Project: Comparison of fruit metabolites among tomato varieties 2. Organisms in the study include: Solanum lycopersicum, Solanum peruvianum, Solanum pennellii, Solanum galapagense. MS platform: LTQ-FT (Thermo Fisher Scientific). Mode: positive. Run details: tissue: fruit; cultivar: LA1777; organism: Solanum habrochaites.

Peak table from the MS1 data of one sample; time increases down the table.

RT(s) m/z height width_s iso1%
2035 625.276 7.7e3 16 -
2037 309.998 2.0e4 59 -
2037 836.537 1.3e4 93 -
2037 143.118 1.3e4 32 -
2037 359.747 1.1e4 58 -
2037 435.251 9.1e3 25 -
2038 271.188 4.4e4 8 -
2038 505.280 1.1e4 11 -
2038 391.285 9.2e3 24 -
2038 811.387 5.4e3 11 -
2040 250.209 4.1e4 7 -
2040 266.229 2.2e4 15 -
2040 377.046 8.4e3 11 -
2042 267.236 6.2e4 13 -
2042 236.182 8.2e3 59 -
2044 266.230 4.7e4 16 -
2044 327.337 2.8e4 7 -
2044 766.207 2.4e4 13 -
2044 790.363 1.4e4 9 -
2044 198.185 1.2e4 42 -
2046 762.212 8.4e4 14 38
2046 995.457 5.5e4 14 69
2046 387.176 3.7e4 9 -
2046 285.134 2.4e4 7 -
2046 404.203 2.1e4 11 -
2046 425.136 1.4e4 18 -
2046 762.196 1.1e4 11 -
2046 541.616 1.0e4 11 -
2047 811.311 3.7e4 11 50
2047 287.162 3.4e4 13 -
2047 387.184 2.0e4 7 -
2047 621.354 1.7e4 9 -
2047 350.290 1.2e4 21 -
2047 764.193 9.9e3 16 -
2047 811.437 9.9e3 31 -
2047 766.190 7.6e3 13 -
2049 271.188 8.0e4 17 13
2049 267.236 6.5e4 14 -
2049 294.264 5.2e4 23 -
2049 336.275 1.4e4 18 -
